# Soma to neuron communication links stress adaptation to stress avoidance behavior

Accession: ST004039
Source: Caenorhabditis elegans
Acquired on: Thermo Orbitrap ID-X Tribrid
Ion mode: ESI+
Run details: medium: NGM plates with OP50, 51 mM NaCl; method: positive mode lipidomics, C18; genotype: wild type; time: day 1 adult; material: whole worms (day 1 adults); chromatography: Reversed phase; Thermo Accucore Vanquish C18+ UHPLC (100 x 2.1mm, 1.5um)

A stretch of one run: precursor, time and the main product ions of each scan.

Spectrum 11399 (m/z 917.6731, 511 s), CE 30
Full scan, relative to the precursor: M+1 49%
114.6986 474 | 184.0738 999 | 399.1711 454

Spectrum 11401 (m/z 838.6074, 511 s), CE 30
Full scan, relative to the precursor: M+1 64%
132.9949 27 | 184.0731 999 | 223.2246 24 | 520.9718 28

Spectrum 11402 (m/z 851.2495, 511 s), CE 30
108.0352 39 | 146.9813 64 | 184.0732 999 | 185.0766 52 | 299.0638 64 | 345.2966 40 | 355.0708 126 | 356.0703 112 | 359.0283 65 | 583.8897 46 | 669.4827 113

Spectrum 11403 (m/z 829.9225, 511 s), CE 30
124.9996 17 | 184.0733 999

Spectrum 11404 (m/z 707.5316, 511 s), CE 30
184.0727 999 | 185.0775 325 | 186.0786 345 | 673.0703 148

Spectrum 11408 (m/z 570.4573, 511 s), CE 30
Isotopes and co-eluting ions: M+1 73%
89.0597 999 | 100.9904 344 | 133.0862 970 | 570.4621 469

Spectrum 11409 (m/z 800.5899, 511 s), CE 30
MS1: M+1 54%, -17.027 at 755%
118.0036 113 | 184.0733 999 | 208.7830 104 | 391.1662 104 | 533.7635 139 | 577.0729 118 | 664.2526 130 | 798.2195 121

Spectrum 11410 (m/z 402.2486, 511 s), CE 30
77.7043 919 | 158.3312 999 | 190.8656 936 | 254.6637 859 | 255.9120 995

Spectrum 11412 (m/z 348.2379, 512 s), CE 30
64.7726 883 | 87.2510 811 | 152.3289 999 | 161.3237 827

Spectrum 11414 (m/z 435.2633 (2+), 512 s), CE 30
96.7761 389 | 116.1639 380 | 341.1781 999

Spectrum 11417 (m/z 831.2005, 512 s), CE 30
124.9996 19 | 184.0733 999 | 185.0766 41

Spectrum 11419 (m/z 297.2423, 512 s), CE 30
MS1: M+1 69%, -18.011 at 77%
57.5679 992 | 62.2207 999 | 76.2572 859 | 136.0163 944 | 209.7244 919 | 224.2553 992

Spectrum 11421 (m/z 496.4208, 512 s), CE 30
80.0596 584 | 89.0597 999 | 133.0860 774 | 445.2080 538

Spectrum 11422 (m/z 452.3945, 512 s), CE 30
54.5236 994 | 64.5026 904 | 70.2131 895 | 81.1336 996 | 90.1865 950 | 138.9536 947 | 341.0292 999

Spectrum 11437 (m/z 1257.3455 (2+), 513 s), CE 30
184.0734 999 | 185.0768 111 | 252.6164 88 | 439.0027 92 | 501.8990 101 | 669.4814 277 | 670.4924 175 | 793.4943 111 | 807.8704 100 | 830.5693 114 | 853.5254 155 | 1292.1882 106 | 2049.7874 131

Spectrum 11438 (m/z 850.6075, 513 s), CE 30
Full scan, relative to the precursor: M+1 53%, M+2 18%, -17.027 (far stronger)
149.0443 47 | 184.0730 999 | 270.9409 32 | 285.0098 69 | 299.0614 86 | 355.0694 237 | 356.0721 40 | 359.0289 80 | 465.7619 37 | 486.5484 32 | 518.6786 39 | 598.2135 37 | 792.5519 56

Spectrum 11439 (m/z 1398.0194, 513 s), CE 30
184.0731 999 | 316.3463 29 | 617.3231 22 | 830.5703 72

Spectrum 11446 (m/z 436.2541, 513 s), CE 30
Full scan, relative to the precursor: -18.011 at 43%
63.9011 786 | 230.8701 962 | 311.1284 999 | 321.8358 906 | 432.8977 962

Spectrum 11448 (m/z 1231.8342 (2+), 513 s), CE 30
184.0729 999 | 227.1220 109 | 371.9595 114 | 669.4855 202 | 670.4882 139 | 793.4890 149 | 852.5593 162

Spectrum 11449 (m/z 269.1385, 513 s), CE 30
54.9741 862 | 64.0356 981 | 76.9740 857 | 93.8862 863 | 103.9576 960 | 128.0613 941 | 168.0409 973 | 170.8393 938 | 182.7785 915 | 187.9843 858 | 203.9261 899 | 209.9345 999 | 219.2712 902 | 236.0882 920

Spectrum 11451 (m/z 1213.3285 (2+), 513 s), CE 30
184.0732 999 | 231.6266 171 | 284.8270 146 | 299.5574 143 | 338.5975 158 | 399.5276 134 | 514.5115 151 | 669.4852 283

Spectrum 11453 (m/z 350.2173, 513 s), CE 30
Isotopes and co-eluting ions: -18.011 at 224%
61.2011 742 | 70.5755 805 | 91.6899 767 | 112.4786 795 | 215.5235 999

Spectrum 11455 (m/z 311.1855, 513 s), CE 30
52.0018 834 | 71.0455 939 | 78.0384 939 | 90.8752 924 | 91.0756 938 | 118.9724 913 | 119.9688 999 | 130.1060 898 | 149.1828 829 | 162.8524 898 | 202.0420 958 | 210.0134 831 | 262.7419 952 | 280.8510 844

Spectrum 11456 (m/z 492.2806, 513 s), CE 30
54.5660 927 | 65.6194 999 | 88.6112 821 | 97.7887 798 | 97.7970 851 | 131.0692 872 | 149.0232 904 | 203.4520 821 | 422.3039 779

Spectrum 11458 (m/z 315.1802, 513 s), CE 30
56.8521 967 | 155.1572 999 | 193.9794 858

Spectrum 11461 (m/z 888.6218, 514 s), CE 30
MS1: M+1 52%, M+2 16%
104.1071 11 | 124.9995 14 | 184.0731 999 | 510.5523 10 | 830.5727 42

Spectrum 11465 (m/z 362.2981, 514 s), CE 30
97.0640 564 | 99.0442 565 | 102.0911 999 | 110.9871 505 | 283.2645 583 | 340.3237 627 | 362.2974 732

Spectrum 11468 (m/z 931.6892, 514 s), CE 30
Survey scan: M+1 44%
105.0471 731 | 410.8549 999 | 529.3567 792 | 772.1538 792

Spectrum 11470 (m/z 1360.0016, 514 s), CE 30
184.0732 999 | 692.9674 38 | 755.4548 35 | 792.5559 84

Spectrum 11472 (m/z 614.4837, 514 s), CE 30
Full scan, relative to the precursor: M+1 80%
65.2466 291 | 66.4521 452 | 67.7442 320 | 69.1277 330 | 72.3220 349 | 83.1352 325 | 89.0598 856 | 100.9498 288 | 125.5897 362 | 133.0860 999 | 141.4736 350 | 213.5844 340
